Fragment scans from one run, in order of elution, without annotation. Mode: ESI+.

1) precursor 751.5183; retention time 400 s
  751.5167;100
  347.1945;22
  537.3854;20
  598.7961;19
  425.2061;18
  474.9222;18
  739.7887;18
  679.4393;17
  230.8927;16
  187.9343;15

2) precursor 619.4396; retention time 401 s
  619.4418;100
  240.9580;34
  503.7299;11
  409.1525;10
  437.2491;10
  189.9506;9
  168.9347;9
  308.9236;9
  382.8322;9
  367.1660;9

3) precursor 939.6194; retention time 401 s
  537.3965;100
  425.2158;99
  365.1978;40
  538.3965;30
  426.2105;29
  145.9040;22
  227.9535;22
  234.8960;21
  407.8510;21
  539.3992;20

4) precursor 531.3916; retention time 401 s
  531.3849;100
  143.0157;15
  105.0013;7
  349.1752;6
  496.7367;6
  529.3468;6
  133.0316;6
  278.1727;6
  274.0190;6
  351.1889;5

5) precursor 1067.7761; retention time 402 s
  553.3815;100
  313.1793;25
  554.3915;21
  557.3768;20
  539.3963;15
  385.1801;15
  363.2332;13
  158.9639;12
  384.9575;12
  312.1644;12

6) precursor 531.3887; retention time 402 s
  531.3856;100
  105.0011;16
  280.8343;5
  421.8600;4
  232.0917;4
  342.2720;4
  529.7965;4
  349.2183;3
  405.1260;3
  107.0546;3

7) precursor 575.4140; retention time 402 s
  575.4128;100
  423.4557;10
  240.9650;9
  401.8876;8
  413.1006;8
  372.3244;8
  372.0096;7
  393.2007;7
  266.8185;7
  371.1578;7

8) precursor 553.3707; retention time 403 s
  186.0915;100
  272.8438;88
  335.8404;82
  154.9691;80
  244.8392;80
  255.9368;80
  519.9749;80
  520.5055;80
  313.1876;75
  349.8955;73

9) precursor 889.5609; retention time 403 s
  537.3960;100
  538.3955;30
  539.4052;15
  376.2421;12
  435.1920;10
  537.1147;10
  157.0973;8
  508.9602;8
  523.1429;8
  303.8961;7

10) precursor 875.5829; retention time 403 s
  537.3925;100
  361.1801;58
  538.3965;26
  189.1271;21
  365.1482;14
  539.3969;13
  369.2126;11
  527.3120;11
  519.2308;10
  362.9181;10

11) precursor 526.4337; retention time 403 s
  229.8714;100
  129.9890;88
  402.0313;70
  199.1524;68
  357.1778;65
  134.0895;62
  322.9098;62
  381.3029;55
  309.1402;53
  482.3632;52

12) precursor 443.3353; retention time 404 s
  443.3360;100
  184.8933;18
  383.1549;12
  166.9819;11
  360.2838;10
  397.2130;10
  289.0618;10
  238.8686;9
  219.0569;8
  435.6819;8

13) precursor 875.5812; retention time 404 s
  537.3917;100
  538.3997;50
  361.1845;48
  362.1913;23
  539.4131;23
  480.3195;19
  386.8140;19
  133.0658;16
  158.9662;16
  222.9388;15

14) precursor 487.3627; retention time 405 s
  487.3611;100
  419.9578;9
  287.1368;8
  401.1497;7
  238.0515;7
  485.1393;6
  159.1749;6
  439.3420;6
  403.2860;6
  226.9181;6

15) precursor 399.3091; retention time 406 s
  399.3087;100
  283.2614;28
  176.1341;19
  391.4431;15
  236.9749;15
  225.1915;14
  212.8889;14
  139.0577;13
  347.8960;13
  155.8651;13

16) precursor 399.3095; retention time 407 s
  399.3061;100
  312.2808;16
  117.0729;14
  276.7243;14
  283.2665;14
  149.1313;13
  333.8272;13
  157.0702;13
  349.3232;13
  234.9420;12

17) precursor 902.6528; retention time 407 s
  388.2466;100
  389.2507;26
  537.3981;24
  538.3992;15
  176.1056;10
  276.1199;10
  194.1148;6
  390.2559;6
  385.1773;5
  216.0954;4

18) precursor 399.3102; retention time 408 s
  399.3072;100
  105.0708;20
  244.8710;15
  358.1762;15
  338.8059;15
  175.0240;12
  313.3023;10
  219.1136;10
  384.2282;9
  331.0404;9

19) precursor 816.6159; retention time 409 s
  537.3932;100
  538.3937;60
  539.4031;19
  511.6907;9
  298.6805;9
  540.3806;9
  391.9167;8
  665.0100;8
  332.8463;8
  462.0986;8

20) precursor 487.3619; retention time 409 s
  487.3591;100
  251.0922;9
  300.7927;8
  302.2096;8
  384.2984;8
  360.2018;7
  215.1252;7
  219.1136;7
  485.1202;7
  156.9879;7

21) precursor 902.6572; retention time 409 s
  388.2455;100
  537.3936;46
  385.1793;32
  538.4026;28
  185.1754;23
  262.1776;23
  276.1263;22
  715.7371;21
  219.0930;19
  389.2106;19

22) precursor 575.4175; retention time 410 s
  358.8997;100
  168.9323;82
  171.0316;75
  502.8197;75
  371.1626;74
  240.9546;70
  277.0456;68
  201.0082;67
  288.9341;67
  186.9482;65

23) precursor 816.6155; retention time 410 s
  537.3943;100
  538.4055;70
  124.0168;20
  539.3174;17
  539.3975;16
  661.1149;15
  535.0792;14
  306.9507;13
  307.1565;13
  591.2962;13

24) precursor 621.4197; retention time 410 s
  621.4136;100
  240.9639;87
  242.9596;56
  440.9207;56
  537.3818;56
  538.3987;56
  243.9655;49
  619.3426;49
  259.0001;48
  436.9552;48

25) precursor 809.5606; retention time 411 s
  809.5560;100
  537.3978;56
  290.1700;39
  216.9827;38
  211.0142;38
  421.8403;38
  734.8768;34
  226.9510;32
  311.3036;31
  591.3442;31

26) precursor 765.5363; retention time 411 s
  765.5363;100
  537.3915;25
  226.9601;18
  482.7269;18
  263.8688;17
  485.9112;17
  732.4617;17
  180.0037;16
  249.1584;16
  467.7844;16

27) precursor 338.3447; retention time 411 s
  216.9885;100
  237.8888;55
  261.1826;51
  200.9713;43
  235.9986;43
  95.0866;41
  144.9560;35
  323.0928;34

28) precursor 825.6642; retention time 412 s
  537.3950;100
  311.2588;42
  538.4119;30
  386.1614;28
  179.9236;25
  395.8268;24
  464.7416;23
  217.0794;22
  143.0858;21
  158.9615;21

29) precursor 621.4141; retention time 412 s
  240.9623;100
  537.3942;98
  577.3394;70
  539.7110;66
  200.8641;65
  485.3235;65
  619.4374;56
  170.9274;55
  503.2434;51
  192.9496;49

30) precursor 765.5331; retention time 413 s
  765.5319;100
  537.3946;18
  538.3913;17
  251.1777;13
  385.1798;11
  542.8270;11
  587.8252;10
  457.7737;9
  116.1078;9
  539.3913;9

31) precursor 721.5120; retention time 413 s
  721.5046;100
  537.4033;19
  614.0627;14
  101.1080;14
  502.0602;13
  714.2825;13
  544.5807;12
  226.9448;12
  402.8979;11
  611.3876;11

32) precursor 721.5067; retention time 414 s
  721.5038;100
  226.9583;9
  385.1844;8
  197.9301;7
  454.2850;7
  605.8648;7
  383.1898;7
  284.2808;6
  355.8557;6
  216.9182;6

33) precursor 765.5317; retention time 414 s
  765.5394;100
  537.4006;82
  698.3943;41
  539.4153;35
  413.2836;33
  349.8590;28
  527.3222;28
  763.4458;28
  467.8577;28
  184.8884;27

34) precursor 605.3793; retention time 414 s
  537.3984;100
  121.0688;31
  252.0833;30
  241.1230;27
  581.3635;27
  517.3652;24
  603.4136;24
  134.9462;23
  369.1942;23
  538.1449;23

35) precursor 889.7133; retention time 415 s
  538.3961;100
  374.3042;99
  537.3920;60
  375.3120;42
  362.0246;37
  390.1768;34
  334.7260;33
  297.2648;31
  338.3113;29
  243.9561;29

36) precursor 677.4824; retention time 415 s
  677.4817;100
  537.3953;9
  538.3917;7
  111.0495;5
  143.0908;5
  539.4056;5
  642.9271;5
  265.1542;5
  672.2513;5
  168.8394;5

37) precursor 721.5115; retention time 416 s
  721.5028;100
  211.1186;22
  459.1386;19
  526.2858;19
  537.3901;18
  417.1652;17
  353.0496;16
  661.4174;16
  718.7864;15
  539.3986;14

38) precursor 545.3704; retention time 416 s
  545.3702;100
  248.0300;35
  180.9478;34
  446.6525;34
  261.0350;32
  240.9534;28
  333.1043;27
  490.6837;24
  330.1121;23
  403.1308;23

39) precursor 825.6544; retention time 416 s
  537.3947;100
  311.2539;82
  538.3997;73
  264.9112;33
  128.9523;31
  316.3247;28
  540.4061;28
  132.9929;26
  178.0892;26
  309.0724;26

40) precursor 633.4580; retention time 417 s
  633.4567;100
  631.3922;6
  226.9502;6
  455.0492;6
  537.3922;6
  560.8555;5
  604.3377;5
  393.2062;5
  333.2422;5
  466.1548;5

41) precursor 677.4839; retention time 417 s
  677.4786;100
  538.3879;13
  537.3947;12
  481.2601;12
  528.7083;11
  325.1714;10
  167.0235;9
  632.6080;9
  215.9433;9
  302.8466;9

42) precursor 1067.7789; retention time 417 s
  553.3793;100
  313.1809;57
  554.3737;42
  555.3950;27
  537.3979;21
  538.4048;21
  551.4227;20
  555.2537;18
  401.7451;16
  555.9314;15

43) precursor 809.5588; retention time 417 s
  809.5646;100
  537.3972;62
  539.3807;43
  538.4118;38
  158.9703;32
  167.9276;32
  322.9357;29
  175.9521;28
  216.0282;27
  226.9454;25

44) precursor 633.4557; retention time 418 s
  633.4586;100
  293.1444;7
  480.8403;6
  282.9303;6
  437.2354;6
  109.1034;5
  135.0296;5
  129.9191;5
  395.9975;5
  580.4142;5

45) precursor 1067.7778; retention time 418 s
  553.3748;100
  554.3695;36
  313.1804;27
  554.3922;26
  555.3678;17
  537.3956;15
  555.2725;13
  555.4108;12
  472.8002;11
  331.1890;11

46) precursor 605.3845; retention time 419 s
  537.4024;100
  539.3947;43
  311.2970;24
  538.4143;24
  211.0983;23
  442.2467;20
  603.2277;20
  209.1163;19
  257.0851;19
  536.6551;19

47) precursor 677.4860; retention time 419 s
  537.3923;100
  537.4946;71
  537.2546;68
  675.5009;65
  538.4014;61
  643.3836;59
  360.2198;57
  407.2170;53
  385.1847;52
  462.8134;52

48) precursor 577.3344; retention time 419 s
  240.9642;100
  575.4310;46
  124.0523;41
  131.0581;41
  225.9451;39
  577.3273;39
  245.1047;38
  569.3386;35
  180.9397;33
  170.9432;33

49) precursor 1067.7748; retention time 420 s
  553.3765;100
  554.3805;30
  555.3718;28
  537.3952;27
  556.3800;15
  552.4170;13
  399.1838;10
  271.8885;10
  473.3625;10
  265.0145;10

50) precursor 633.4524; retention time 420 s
  633.4570;100
  145.1118;29
  546.3990;29
  333.2055;27
  424.0506;25
  629.6125;25
  235.0761;24
  121.0622;22
  534.3608;22
  211.0923;20

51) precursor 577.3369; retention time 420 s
  240.9581;100
  282.2876;57
  387.2064;55
  226.9451;50
  249.1248;49
  142.8407;48
  201.1181;48
  295.3154;48
  168.9346;47
  185.1211;46

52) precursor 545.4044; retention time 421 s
  545.4047;100
  349.1853;6
  538.7263;6
  216.9825;5
  259.0318;5
  543.3644;5
  158.9639;5
  184.8855;5
  155.0858;4
  141.1520;4

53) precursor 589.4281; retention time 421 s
  589.4249;100
  248.1298;18
  282.2807;18
  130.1549;15
  298.0302;15
  262.1934;14
  135.0941;13
  389.9485;13
  390.7782;12
  418.2545;12

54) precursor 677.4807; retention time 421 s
  677.4844;100
  538.3978;14
  235.0668;9
  327.9438;9
  200.9543;8
  259.9455;8
  344.1640;7
  184.8909;7
  188.0653;7
  219.1545;7

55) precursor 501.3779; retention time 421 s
  501.3755;100
  364.0569;10
  184.8936;8
  360.9042;8
  215.1190;7
  273.0480;7
  358.1870;7
  416.1853;6
  253.9541;6
  356.8548;6

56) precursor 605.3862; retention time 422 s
  537.3970;100
  538.3831;59
  603.4711;20
  570.8393;18
  603.8281;16
  494.5479;16
  539.4064;16
  369.2054;16
  603.3866;15
  537.2860;13

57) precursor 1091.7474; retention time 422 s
  577.3384;100
  579.3312;58
  409.1510;32
  411.1530;27
  578.3429;25
  580.3293;21
  240.9586;19
  352.8208;12
  242.8566;12
  471.9645;11

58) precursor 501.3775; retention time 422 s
  501.3761;100
  476.2547;7
  487.5046;7
  310.1457;6
  461.0288;6
  499.3617;6
  158.1118;5
  305.1557;5
  327.8465;5
  413.3317;5

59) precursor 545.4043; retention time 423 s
  545.4037;100
  222.9926;18
  316.0798;14
  220.9823;13
  482.3680;13
  406.1566;13
  136.9371;12
  172.9864;12
  184.9396;12
  158.0243;12

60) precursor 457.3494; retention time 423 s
  457.3521;100
  295.3117;14
  360.2994;8
  429.4114;8
  435.3377;8
  173.0781;7
  341.0657;7
  261.1418;6
  111.0094;6
  294.0681;6

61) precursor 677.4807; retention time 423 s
  677.4888;100
  311.3139;23
  404.2255;21
  537.3942;21
  164.9258;19
  561.6702;19
  538.3810;19
  304.9416;19
  129.9824;17
  184.8882;17

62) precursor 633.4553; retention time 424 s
  633.4543;100
  235.9285;12
  122.0982;12
  340.1737;12
  464.1930;11
  587.3537;11
  501.3926;11
  136.9210;10
  444.0817;10
  387.7708;10

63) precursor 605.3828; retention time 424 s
  537.3881;100
  538.3976;80
  269.7892;35
  413.3121;35
  293.7035;34
  506.2262;32
  371.2163;30
  449.3272;29
  310.3144;28
  542.1370;28

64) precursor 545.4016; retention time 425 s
  545.4052;100
  157.1301;45
  234.2166;43
  233.9668;42
  234.9604;41
  207.1408;39
  247.0122;39
  329.1131;39
  102.1153;37
  175.0925;37

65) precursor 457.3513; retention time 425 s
  457.3479;100
  135.1152;14
  215.0320;13
  445.1565;12
  167.1446;11
  455.2704;10
  455.3214;10
  409.3889;9
  282.1443;9
  261.1348;8

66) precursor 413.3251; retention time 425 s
  413.3253;100
  99.1268;13
  239.7439;10
  339.3229;10
  167.1317;9
  360.9769;9
  292.3002;9
  376.1992;9
  410.2068;8
  241.0771;6

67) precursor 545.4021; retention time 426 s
  545.4026;100
  421.8165;9
  419.1515;9
  331.1892;9
  219.0107;8
  178.9523;7
  183.0422;7
  257.0247;7
  543.4047;7
  323.2079;7

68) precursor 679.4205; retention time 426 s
  677.4821;100
  537.3945;83
  567.3794;38
  636.4088;32
  538.3799;31
  546.1954;30
  255.2250;29
  508.7735;29
  539.3853;28
  226.9576;28

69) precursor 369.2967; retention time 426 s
  222.9753;100
  197.1304;87
  342.2107;87
  309.0469;74
  260.8261;63
  327.2314;59
  213.9739;50
  299.6859;24
  181.0858;11

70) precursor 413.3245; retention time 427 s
  413.3220;100
  296.1677;20
  312.8402;16
  301.2897;13
  176.9752;11
  177.0970;11
  344.2197;8
  410.3513;7
  147.0917;6
  388.9120;4

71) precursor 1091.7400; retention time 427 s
  577.3286;100
  409.1504;55
  579.3287;52
  578.3283;38
  411.1405;30
  580.3307;29
  240.9592;28
  410.1522;21
  242.9557;20
  576.3405;19

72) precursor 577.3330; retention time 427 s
  240.9575;100
  575.4033;78
  242.9640;54
  335.2141;50
  235.1372;48
  575.3689;44
  138.8467;39
  188.9427;38
  409.1501;38
  575.7625;38

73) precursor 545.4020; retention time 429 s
  545.3987;100
  216.9798;28
  230.9958;25
  119.0856;23
  283.2649;18
  399.3986;18
  235.9589;18
  409.1426;17
  156.1361;16
  219.0074;15

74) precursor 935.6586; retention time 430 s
  421.2588;100
  537.3943;44
  422.2589;24
  153.0490;18
  423.2643;12
  538.4009;11
  539.3915;10
  421.3790;9
  421.3300;9
  259.7823;8

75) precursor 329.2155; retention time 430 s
  162.9366;100
  136.9341;86
  134.9394;76
  164.9241;70
  180.9478;64
  141.0033;57
  315.0834;57
  152.0622;53
  232.9938;53
  158.9742;50

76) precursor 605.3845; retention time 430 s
  537.3964;100
  603.4118;54
  558.4120;23
  538.3969;20
  539.3999;20
  101.9003;18
  139.0274;15
  327.0944;14
  123.0369;13
  488.5389;13

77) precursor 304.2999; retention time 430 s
  131.9460;100
  114.8846;73
  212.2361;73
  177.1210;71
  160.9301;68
  190.9452;66
  259.2469;62
  304.2961;61
  261.1185;52
  276.1818;52

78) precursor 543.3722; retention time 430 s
  329.1003;100
  220.9778;95
  224.9917;83
  423.1581;75
  289.0560;73
  170.9690;68
  162.9322;67
  541.4087;64
  178.9241;63
  540.3940;62

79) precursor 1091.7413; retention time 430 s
  577.3341;100
  579.3309;66
  578.3391;45
  409.1461;27
  240.9609;22
  242.9629;14
  411.1437;12
  580.3391;12
  408.8047;10
  440.1314;8

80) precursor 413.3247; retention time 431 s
  413.3234;100
  328.8531;11
  217.0326;7
  274.7711;7
  135.0429;6
  259.9426;6
  323.9091;6
  289.2089;6
  316.1581;6
  214.1774;5

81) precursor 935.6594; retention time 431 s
  421.2570;100
  422.2593;38
  537.3960;10
  171.0660;8
  309.1340;7
  153.0569;7
  227.1314;6
  538.3983;6
  361.2357;6
  423.2686;6

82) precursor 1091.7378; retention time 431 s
  577.3341;100
  579.3339;58
  578.3396;51
  409.1452;29
  411.1500;27
  580.3409;21
  240.9608;13
  364.2585;9
  410.1404;8
  412.1516;8

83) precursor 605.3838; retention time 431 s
  603.4054;100
  537.3953;83
  538.4008;40
  539.3986;30
  158.9691;25
  251.0730;25
  297.0247;24
  331.1743;24
  378.3558;23
  436.3230;21

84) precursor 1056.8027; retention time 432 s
  538.4000;100
  537.3972;79
  539.3987;59
  540.3982;16
  369.2106;3

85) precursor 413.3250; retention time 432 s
  413.3249;100
  185.0887;13
  206.0594;12
  192.8779;10
  261.8811;10
  390.0197;6
  206.9174;6

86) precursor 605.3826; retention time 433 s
  537.3950;100
  538.3983;44
  133.0317;21
  603.4001;20
  159.9367;19
  536.4749;15
  603.4399;15
  327.3281;14
  349.3046;14
  284.8314;13

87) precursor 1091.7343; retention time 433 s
  577.3352;100
  579.3304;47
  578.3366;41
  409.1477;33
  240.9578;28
  242.9608;24
  580.3429;20
  411.1470;10
  410.1492;10
  264.8915;7

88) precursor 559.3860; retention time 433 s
  559.3808;100
  557.3116;27
  283.0941;24
  184.8829;23
  371.1740;22
  470.3493;22
  479.4530;22
  237.0792;19
  507.5703;18
  557.3774;18

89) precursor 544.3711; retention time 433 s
  162.9353;100
  224.9641;93
  212.1723;83
  230.9918;83
  298.2780;74
  100.0423;71
  242.9623;71
  164.9439;70
  367.0825;70
  252.8645;68

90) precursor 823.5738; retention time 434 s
  823.5710;100
  309.0701;29
  537.3893;23
  538.4055;22
  404.1943;20
  309.2041;19
  509.8600;18
  604.7635;17
  280.8985;15
  307.1217;15

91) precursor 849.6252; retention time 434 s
  537.3963;100
  538.3983;34
  539.3976;13
  143.0163;8
  335.2153;4
  540.3978;4
  333.2386;3
  335.2589;3
  516.4560;3
  427.7723;3

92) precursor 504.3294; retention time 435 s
  249.1019;100
  326.2202;88
  180.1401;75
  265.1411;73
  324.1529;64
  445.3303;64
  483.3836;64
  502.3236;64
  152.9963;60
  478.3340;60

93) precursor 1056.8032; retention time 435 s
  538.3993;100
  537.3960;64
  539.3976;46
  540.3981;15
  541.4016;4

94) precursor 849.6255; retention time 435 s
  537.3961;100
  538.3998;44
  335.2201;11
  539.3980;9
  536.9454;3
  161.0235;2
  398.8939;2
  356.2653;2
  537.3093;2
  285.9748;2

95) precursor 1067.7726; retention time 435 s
  553.3682;100
  554.3740;35
  553.4160;31
  555.3775;31
  537.3920;29
  553.2878;15
  552.4147;14
  556.3867;13
  173.1019;13
  527.0072;12

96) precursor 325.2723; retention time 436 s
  180.9518;100
  222.9900;85
  162.9353;68
  223.1178;58
  147.1570;57
  245.0081;57
  113.0086;55
  178.9491;53
  108.9235;52
  153.0184;51

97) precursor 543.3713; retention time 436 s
  540.4044;100
  541.3943;62
  245.0115;54
  109.1096;48
  329.1151;45
  220.9972;44
  214.9503;43
  318.0614;43
  180.9474;42
  273.0418;42

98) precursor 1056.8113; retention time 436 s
  537.3971;100
  538.4003;84
  539.3988;47
  540.3972;11
  541.3973;3

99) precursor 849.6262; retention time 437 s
  537.3939;100
  538.3987;37
  539.4036;15
  143.0127;11
  161.0231;7
  269.7689;7
  339.2412;7
  333.2059;6
  339.1129;6
  133.9444;6

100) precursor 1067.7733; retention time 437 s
  553.3681;100
  555.3756;40
  553.2496;36
  554.3653;26
  537.3886;26
  555.2615;19
  189.1284;15
  554.2596;15
  369.2012;13
  549.4311;13

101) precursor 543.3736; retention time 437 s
  329.1104;100
  541.3977;90
  222.9916;73
  511.1584;52
  540.3882;44
  118.9298;42
  105.8474;40
  234.9842;40
  296.9555;40
  434.8144;39

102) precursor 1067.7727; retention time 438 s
  553.3643;100
  554.3721;37
  553.2563;27
  551.4064;27
  555.3685;18
  537.3769;16
  281.9424;12
  437.8486;11
  304.9757;11
  532.8697;11

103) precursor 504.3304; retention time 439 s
  504.3308;100
  234.1137;79
  501.3977;73
  232.0823;68
  236.1238;67
  241.1470;64
  303.1676;64
  305.1878;64
  331.1732;64
  442.2910;64

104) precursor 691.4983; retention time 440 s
  537.4012;100
  689.4337;79
  605.4233;75
  173.1538;63
  106.0767;56
  629.4015;56
  274.1745;53
  173.0779;51
  202.9679;50
  621.4131;50

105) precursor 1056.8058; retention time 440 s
  538.3994;100
  537.3948;98
  539.3974;55
  540.3978;16
  541.3921;3

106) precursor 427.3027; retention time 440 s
  427.3043;100
  213.0163;36
  203.1749;33
  141.0525;32
  311.3066;22
  242.8594;17
  312.2906;13

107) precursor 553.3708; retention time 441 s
  550.6292;100
  281.0375;52
  299.0665;47
  533.3119;45
  141.8788;44
  225.0530;44
  266.9985;44
  355.0717;42
  551.2803;42
  357.0728;41

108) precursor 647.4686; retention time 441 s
  647.4652;100
  561.3948;23
  537.4012;19
  132.9891;16
  130.1575;15
  140.0334;15
  335.2282;13
  367.1888;13
  645.4867;12
  226.9539;12

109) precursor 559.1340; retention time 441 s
  559.1332;100
  283.2579;56
  115.0529;52
  356.9036;49
  227.0739;48
  523.2436;48
  336.9395;47
  465.3378;43
  543.2303;39
  359.0688;37

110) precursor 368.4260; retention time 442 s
  368.4236;100
  211.0053;30
  109.0969;27
  107.0836;26
  100.1118;26
  256.2587;26
  111.0807;24
  349.2074;23
  142.9381;23
  312.3155;21

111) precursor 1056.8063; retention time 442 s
  538.3986;100
  537.3962;99
  539.3974;47
  540.3970;13
  541.3979;3

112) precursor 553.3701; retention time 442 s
  551.6374;100
  550.6254;95
  298.3525;63
  303.1407;48
  315.8960;46
  339.0290;46
  252.8707;43
  189.1314;42
  283.0672;41
  258.1389;40

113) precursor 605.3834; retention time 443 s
  603.4426;100
  537.3945;43
  246.1462;18
  538.3907;17
  517.3694;16
  274.1445;15
  292.1549;13
  539.3744;12
  603.3099;12
  602.3638;12

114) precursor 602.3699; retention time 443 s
  537.4014;100
  274.1416;41
  602.3668;38
  201.1255;37
  228.1416;30
  595.5865;26
  365.7336;21
  159.1173;20
  292.1452;20
  293.1611;20

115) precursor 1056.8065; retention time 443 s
  538.3990;100
  537.3959;78
  539.3984;43
  540.3964;14
  541.3955;2

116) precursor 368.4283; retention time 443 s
  368.4287;100
  294.1979;18
  296.6918;15
  124.9893;14
  166.0807;13
  313.3119;12
  130.1527;11
  325.3145;11
  317.1707;5

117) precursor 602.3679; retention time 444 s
  537.3932;100
  602.3632;76
  538.4001;58
  542.3325;51
  292.1568;47
  274.1435;38
  543.3311;35
  246.1472;33
  492.2383;28
  228.1427;27

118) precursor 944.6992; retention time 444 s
  430.2943;100
  537.3931;81
  431.2983;23
  538.3910;19
  539.3919;16
  318.1630;13
  226.9565;11
  432.2913;11
  435.2730;9
  186.0538;6

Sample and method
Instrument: maXis
Run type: standard
Material: natural product library compound MLS001047529
Method: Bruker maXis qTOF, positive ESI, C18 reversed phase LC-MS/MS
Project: NIH Natural Products Library
MassIVE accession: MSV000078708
